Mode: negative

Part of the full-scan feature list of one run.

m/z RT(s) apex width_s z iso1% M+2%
270.862 495 1.2e1 7 - - -
190.888 495 1.1e1 27 - - -
200.890 496 1.7e1 6 - - -
148.898 496 1.4e1 12 - - -
145.898 497 1.6e1 15 - - -
167.879 498 4.1e0 9 - - -
271.869 499 4.1e0 7 - - -
250.941 500 1.2e1 8 - - -
436.042 500 6.1e0 11 - - -
689.332 501 4.1e0 10 - - -
322.197 504 9.0e0 10 - - -
200.895 505 2.0e1 43 - - -
301.794 505 6.1e0 18 - - -
117.929 506 1.3e1 27 - - -
100.932 508 1.5e1 12 - - -
218.832 508 7.1e0 11 - - -
134.895 509 1.0e1 6 - - -
202.900 509 9.1e0 8 - - -
180.844 509 8.1e0 5 - - -
174.863 512 1.4e1 9 - - -
200.892 513 2.2e1 19 - - -
137.009 513 1.4e1 19 - - -
112.986 514 6.1e0 19 - - -
142.892 515 1.4e1 8 - - -
258.829 515 9.1e0 7 - - -
429.800 516 5.1e0 8 - - -
158.895 518 2.2e1 11 - - -
103.921 518 7.1e0 14 - - -
322.735 518 3.3e0 9 - - -
143.900 519 2.3e1 62 - - -
118.931 519 7.1e0 13 - - -
248.937 520 1.0e1 7 - - -
114.935 521 7.1e0 7 - - -
184.892 522 8.1e0 9 - - -
802.570 522 7.2e0 11 - - -
250.943 523 1.3e1 10 - - -
177.880 523 6.0e0 5 - - -
401.812 524 1.0e1 12 - - -
169.878 524 5.1e0 8 - - -
248.940 526 1.2e1 9 - - -
117.928 527 1.4e1 24 - - -
180.839 527 6.1e0 4 - - -
102.948 530 1.1e1 7 - - -
215.166 530 8.1e0 6 - - -
146.933 531 1.1e1 12 - - -
142.890 532 1.8e1 11 - - -
140.899 532 1.6e1 15 - - -
134.894 533 9.1e0 7 - - -
250.945 535 1.1e1 11 - - -
304.782 535 8.1e0 5 - - -
136.891 535 8.1e0 8 - - -
112.983 535 5.1e0 9 - - -
429.803 535 5.1e0 5 - - -
802.545 536 5.1e0 7 - - -
104.929 536 5.1e0 12 - - -
100.937 537 1.5e1 9 - - -
174.864 537 1.4e1 21 - - -
529.061 539 5.1e0 8 - - -
140.902 541 1.7e1 32 - - -
145.900 543 1.3e1 9 - - -
776.902 543 6.1e0 7 - - -
123.970 543 4.1e0 8 - - -
102.949 546 1.3e1 7 - - -
103.920 546 5.1e0 12 - - -
188.881 546 4.1e0 5 - - -
270.864 547 1.5e1 14 - - -
142.898 547 1.3e1 8 - - -
637.014 547 1.2e1 7 - - -
368.979 547 9.1e0 11 - - -
418.796 547 8.1e0 9 - - -
174.860 548 1.3e1 7 - - -
240.866 548 1.0e1 9 - - -
270.867 548 1.0e1 9 - - -
673.943 548 4.1e0 7 - - -
637.024 549 1.2e1 14 - - -
192.898 549 4.5e0 7 - - -
137.007 550 1.2e1 13 - - -
118.900 550 3.7e0 11 - - -
102.964 551 1.2e1 10 - - -
112.984 551 7.1e0 11 - - -
782.895 551 7.1e0 7 - - -
117.931 552 1.1e1 8 - - -
148.900 553 1.2e1 10 - - -
143.898 554 1.7e1 19 - - -
250.945 554 9.1e0 13 - - -
101.968 554 8.1e0 22 - - -
258.814 554 4.1e0 6 - - -
293.174 555 1.8e1 10 - - -
104.930 556 5.1e0 9 - - -
236.109 558 2.1e1 9 - - -
102.943 558 1.6e1 11 - - -
174.863 558 1.5e1 13 - - -
187.888 560 9.1e0 9 - - -
169.877 560 8.1e0 20 - - -
100.934 561 2.0e1 42 - - -
145.897 561 7.1e0 4 - - -
118.922 562 5.5e0 8 - - -
143.896 563 1.3e1 9 - - -
202.892 565 1.0e1 7 - - -
112.988 565 9.1e0 9 - - -
248.942 566 1.1e1 12 - - -
270.867 566 9.1e0 5 - - -
136.898 566 7.1e0 5 - - -
189.888 566 4.1e0 9 - - -
260.819 567 9.1e0 6 - - -
166.886 567 7.1e0 7 - - -
144.895 568 2.3e1 14 - - -
306.785 568 9.1e0 12 - - -
148.900 569 9.1e0 19 - - -
145.898 570 1.1e1 18 - - -
250.944 570 6.2e0 7 - - -
577.160 570 6.1e0 5 - - -
137.009 571 1.4e1 12 - - -
177.863 573 4.1e0 5 - - -
368.978 574 2.2e1 12 - - -
118.927 576 9.3e0 14 - - -
112.985 576 8.1e0 11 - - -
142.892 577 1.7e1 10 - - -
202.893 577 1.1e1 8 - - -
240.869 577 8.1e0 5 - - -
144.896 579 1.6e1 15 - - -
168.986 579 5.1e0 5 - - -
117.929 580 1.4e1 19 - - -
248.946 580 1.0e1 10 - - -
320.752 581 8.8e0 13 - - -
190.932 581 5.1e0 5 - - -
140.901 582 1.6e1 24 - - -
100.931 584 1.5e1 8 - - -
142.894 584 1.4e1 7 - - -
188.880 584 9.6e0 4 - - -
134.894 584 9.1e0 14 - - -
148.906 586 8.8e0 4 - - -
260.825 588 1.1e1 4 - - -
258.819 588 6.1e0 10 - - -
167.874 589 8.1e0 6 - - -
137.012 590 1.1e1 17 - - -
143.900 593 1.8e1 22 - - -
184.890 593 8.1e0 17 - - -
485.272 593 6.1e0 6 - - -
163.891 593 3.0e0 7 - - -
344.848 594 7.1e0 5 - - -
262.821 596 1.1e1 15 - - -
112.983 596 8.1e0 6 - - -
303.807 597 5.1e0 8 - - -
148.900 598 7.5e0 8 - - -
103.922 598 5.1e0 12 - - -
125.929 598 5.1e0 6 - - -
176.851 599 1.1e1 11 - - -
166.888 600 8.1e0 10 - - -
245.819 601 7.2e0 6 - - -
178.842 602 1.6e1 8 - - -
190.890 602 1.1e1 11 - - -
100.935 604 1.8e1 31 - - -
104.930 604 5.1e0 15 - - -
118.924 605 7.1e0 8 - - -
117.927 606 1.4e1 19 - - -
102.951 607 9.5e0 10 - - -
187.891 607 5.1e0 11 - - -
202.897 608 1.0e1 7 - - -
322.750 608 5.8e0 13 - - -
270.870 610 1.2e1 7 - - -
112.985 610 8.1e0 11 - - -
118.930 610 6.9e0 7 - - -
172.956 610 3.0e0 11 - - -
178.851 613 1.3e1 7 - - -
190.888 613 9.8e0 19 - - -
245.858 613 7.0e0 13 - - -
164.893 614 2.2e1 12 - - -
777.316 615 4.1e0 10 - - -
409.725 615 3.0e0 12 - - -
136.892 617 8.1e0 6 - - -
103.919 617 5.1e0 15 - - -
142.890 620 1.3e1 10 - - -
722.376 620 1.0e1 7 - - -
102.936 620 9.7e0 10 - - -
249.150 620 7.1e0 13 - - -
146.942 621 7.1e0 9 - - -
167.970 622 5.9e0 8 - - -
112.989 623 8.1e0 5 - - -
316.755 623 5.1e0 9 - - -
114.934 624 1.2e1 10 - - -
169.877 624 6.1e0 8 - - -
134.893 625 1.0e1 8 - - -
339.217 625 4.1e0 10 - - -
137.011 627 1.1e1 7 - - -
304.779 628 6.1e0 10 - - -
201.890 631 8.1e0 9 - - -
113.928 631 6.1e0 9 - - -
200.897 632 2.4e1 9 - - -
161.892 632 2.3e1 16 - - -
100.936 632 1.5e1 10 - - -
184.893 633 7.1e0 8 - - -
136.899 633 6.1e0 8 - - -
187.885 634 8.1e0 7 - - -
101.969 635 6.1e0 12 - - -
177.863 636 7.1e0 9 - - -
146.899 637 1.9e1 15 - - -
112.982 637 8.1e0 7 - - -
102.950 637 7.4e0 7 - - -
201.898 638 8.1e0 7 - - -
